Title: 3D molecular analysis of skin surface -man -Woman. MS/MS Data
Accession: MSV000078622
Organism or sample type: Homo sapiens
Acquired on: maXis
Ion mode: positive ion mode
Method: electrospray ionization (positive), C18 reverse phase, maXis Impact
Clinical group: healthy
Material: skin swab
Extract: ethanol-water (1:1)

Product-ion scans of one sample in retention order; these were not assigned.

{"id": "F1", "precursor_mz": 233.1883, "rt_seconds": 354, "peaks": {"113.0647": 25, "135.0525": 40, "214.0121": 30, "233.1887": 100}}

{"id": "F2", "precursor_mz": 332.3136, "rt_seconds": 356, "peaks": {"154.0895": 63, "184.1768": 12, "206.1656": 86, "223.1338": 63, "253.0888": 96, "275.0983": 49, "284.2952": 61, "301.9311": 84, "308.9752": 24, "317.1736": 100}}

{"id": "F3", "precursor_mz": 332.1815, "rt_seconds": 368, "peaks": {"136.0576": 6, "142.0185": 6, "148.1144": 6, "149.0922": 6, "156.9456": 7, "203.0755": 8, "219.1341": 6, "269.0628": 6, "273.1659": 8, "273.1922": 8, "312.7074": 7, "313.2702": 7, "330.3254": 6, "332.1841": 100}}

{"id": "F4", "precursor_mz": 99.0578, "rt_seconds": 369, "peaks": {"74.9373": 28, "79.3351": 32, "99.0538": 100}}

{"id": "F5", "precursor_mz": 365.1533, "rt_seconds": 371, "peaks": {"150.1419": 93, "158.9597": 100, "212.9852": 64, "226.9492": 57, "231.9357": 99, "243.8242": 58, "322.9306": 68, "326.6612": 57, "342.2134": 54, "342.6517": 67, "342.9355": 65, "350.0377": 59, "351.2863": 55, "363.1886": 62}}

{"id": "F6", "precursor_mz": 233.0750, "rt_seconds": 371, "peaks": {"135.0569": 78, "209.0156": 100, "210.8960": 49, "233.0739": 84}}

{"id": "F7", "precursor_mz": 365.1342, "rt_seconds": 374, "peaks": {"135.9210": 12, "145.0975": 10, "235.1263": 11, "298.1070": 10, "299.2112": 12, "302.0687": 11, "329.1696": 7, "329.7295": 13, "347.9070": 9, "359.8355": 6, "362.8017": 10, "363.1164": 6, "363.2036": 11, "365.1344": 100}}

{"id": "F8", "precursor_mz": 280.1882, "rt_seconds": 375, "peaks": {"136.0719": 11, "136.9090": 11, "149.0537": 13, "150.0903": 12, "157.9250": 12, "158.9271": 13, "162.9138": 12, "185.9254": 14, "195.0922": 11, "215.8383": 13, "249.2336": 9, "266.8869": 15, "278.1457": 15, "280.1920": 100}}

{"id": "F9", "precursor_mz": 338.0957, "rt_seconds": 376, "peaks": {"154.8609": 100, "204.1552": 23, "213.1710": 65, "221.8389": 54, "280.0951": 56, "281.0552": 81, "292.9916": 96, "293.0768": 33, "294.0657": 58, "296.2816": 67, "300.8937": 46, "304.0645": 83, "336.1814": 67}}

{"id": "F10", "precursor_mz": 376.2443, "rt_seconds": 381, "peaks": {"126.9681": 20, "191.9221": 21, "280.0886": 19, "333.3175": 18, "335.1624": 24, "376.2433": 100}}

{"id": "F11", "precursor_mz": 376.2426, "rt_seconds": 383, "peaks": {"176.8127": 15, "196.9176": 78, "231.0516": 98, "320.3536": 15, "374.2261": 100}}

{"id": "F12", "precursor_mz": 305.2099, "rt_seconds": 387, "peaks": {"191.0351": 68, "196.8447": 84, "212.2333": 57, "221.1633": 98, "223.0261": 61, "232.9035": 89, "235.0255": 34, "246.9387": 36, "262.9862": 100}}

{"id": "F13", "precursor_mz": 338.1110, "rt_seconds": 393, "peaks": {"140.1607": 100, "177.1675": 93, "269.0082": 72, "273.0747": 72, "294.8892": 75, "295.2072": 79, "298.7641": 60, "308.9432": 40, "313.6771": 56, "331.8766": 72, "335.1115": 35, "335.4067": 39, "336.1872": 95, "336.3989": 40}}

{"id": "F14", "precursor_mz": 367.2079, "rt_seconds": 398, "peaks": {"127.0440": 10, "133.9832": 9, "158.9669": 9, "210.7828": 9, "212.8395": 13, "231.0933": 10, "267.2735": 11, "292.9536": 10, "293.2637": 9, "339.0425": 10, "362.3462": 13, "365.1359": 100, "365.1875": 23, "367.2107": 50}}

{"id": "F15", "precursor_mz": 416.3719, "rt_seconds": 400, "peaks": {"112.8698": 5, "255.1853": 31, "261.1077": 26, "281.0617": 23, "297.2862": 57, "301.1351": 22, "302.1376": 35, "302.2103": 23, "337.1069": 24, "350.8889": 35, "414.3510": 32, "416.3721": 100}}

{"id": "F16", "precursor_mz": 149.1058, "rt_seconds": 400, "peaks": {"105.0305": 29, "105.9463": 26, "110.0060": 33, "121.0898": 31, "123.9626": 100, "124.1622": 12, "128.9491": 33, "130.0045": 33, "132.0024": 10, "133.9600": 39, "145.0686": 44}}

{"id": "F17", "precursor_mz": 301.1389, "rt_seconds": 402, "peaks": {"97.0631": 21, "171.0614": 18, "187.1652": 22, "205.0089": 20, "212.0596": 22, "221.9546": 18, "244.2626": 20, "248.7940": 19, "258.2471": 19, "275.1077": 20, "277.0622": 19, "281.0542": 22, "299.2045": 19, "301.1408": 100}}

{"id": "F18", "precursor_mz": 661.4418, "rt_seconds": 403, "peaks": {"253.1675": 27, "364.7683": 27, "374.8268": 22, "380.3535": 20, "381.2274": 24, "425.2027": 25, "442.8665": 19, "447.9239": 22, "485.2999": 27, "549.0696": 24, "607.5607": 26, "619.3865": 27, "641.9290": 27, "661.4493": 100}}

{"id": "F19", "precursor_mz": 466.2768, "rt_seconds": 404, "peaks": {"86.0452": 46, "135.0547": 70, "212.1323": 25, "225.0106": 28, "230.1338": 24, "298.2450": 32, "384.2729": 30, "387.2713": 32, "400.9423": 24, "411.1816": 25, "463.2782": 41, "463.3717": 33, "464.2911": 50, "466.2756": 100}}

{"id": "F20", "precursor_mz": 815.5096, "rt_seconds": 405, "peaks": {"133.0911": 28, "135.0524": 25, "182.8177": 22, "186.0939": 33, "337.1038": 23, "359.2056": 23, "366.1345": 26, "390.2733": 24, "422.9895": 25, "729.3967": 30, "747.0689": 25, "755.8314": 26, "813.4139": 32, "815.5038": 100}}

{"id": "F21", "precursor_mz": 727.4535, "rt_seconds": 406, "peaks": {"127.0399": 100, "167.1223": 81, "186.0641": 57, "246.1015": 59, "271.1507": 75, "305.8444": 59, "320.9595": 56, "365.1373": 67, "371.7428": 60, "390.1632": 62, "420.2268": 57, "447.2546": 62, "655.3624": 64, "671.3821": 62}}

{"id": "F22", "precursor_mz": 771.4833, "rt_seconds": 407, "peaks": {"81.9573": 12, "214.1195": 14, "287.1510": 14, "331.1841": 13, "354.9441": 14, "463.2727": 15, "500.7854": 12, "507.2512": 11, "523.2633": 11, "551.3292": 13, "569.2788": 11, "639.0325": 11, "685.3866": 28, "771.4840": 100}}

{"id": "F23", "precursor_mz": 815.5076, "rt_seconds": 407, "peaks": {"115.9997": 21, "118.1425": 16, "183.0948": 21, "303.1456": 23, "457.1838": 18, "479.2330": 18, "546.7308": 15, "567.2765": 16, "682.7963": 22, "704.0488": 18, "710.7614": 16, "729.3929": 16, "806.9210": 19, "815.5071": 100}}

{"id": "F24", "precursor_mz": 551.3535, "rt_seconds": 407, "peaks": {"191.9248": 22, "192.9188": 21, "287.0532": 36, "415.0648": 26, "466.1775": 25, "472.4166": 10, "472.9532": 18, "473.3472": 23, "482.2179": 11, "493.2951": 25, "503.4659": 25, "548.3888": 12, "551.3564": 100}}

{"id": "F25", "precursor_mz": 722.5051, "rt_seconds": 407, "peaks": {"150.0956": 77, "153.0655": 58, "269.1255": 49, "271.1669": 69, "303.1490": 49, "315.1839": 54, "331.0031": 65, "341.9631": 100, "362.9269": 52, "513.3254": 55, "629.7982": 61, "705.4835": 49, "720.4357": 63, "722.5033": 68}}

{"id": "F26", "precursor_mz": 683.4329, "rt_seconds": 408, "peaks": {"133.0839": 10, "246.1353": 10, "259.1142": 12, "268.9619": 10, "301.1868": 10, "382.8568": 13, "435.2206": 22, "556.7769": 9, "572.7642": 9, "598.3090": 12, "619.2375": 10, "662.7239": 11, "680.8255": 13, "683.4353": 100}}

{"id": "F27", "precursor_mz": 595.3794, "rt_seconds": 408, "peaks": {"112.0487": 17, "113.0474": 17, "171.0611": 14, "200.1000": 22, "331.1546": 14, "347.1719": 14, "476.8692": 15, "509.2665": 25, "515.6225": 15, "517.3781": 12, "518.3801": 15, "532.1407": 13, "593.3670": 12, "595.3813": 100}}

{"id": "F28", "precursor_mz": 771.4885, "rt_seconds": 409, "peaks": {"141.0927": 46, "214.1250": 42, "242.9264": 29, "271.1566": 32, "323.1447": 33, "365.1365": 39, "420.2912": 35, "498.9023": 38, "505.8258": 35, "564.8747": 38, "598.8193": 42, "619.3068": 29, "739.3730": 30, "771.4813": 100}}

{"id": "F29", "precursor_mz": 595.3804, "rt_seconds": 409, "peaks": {"142.0566": 8, "155.0739": 7, "169.0833": 7, "175.0435": 9, "188.0564": 7, "214.1163": 9, "220.9265": 8, "243.1144": 10, "303.1313": 8, "347.1709": 8, "482.8469": 7, "509.8044": 7, "592.4150": 7, "595.3802": 100}}

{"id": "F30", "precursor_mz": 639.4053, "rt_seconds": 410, "peaks": {"111.0460": 13, "157.0780": 13, "199.0940": 17, "215.0952": 14, "216.1013": 17, "226.9369": 14, "227.1228": 14, "347.1571": 13, "419.2351": 14, "469.2632": 14, "553.3027": 20, "561.4112": 33, "636.8549": 17, "639.4012": 100}}
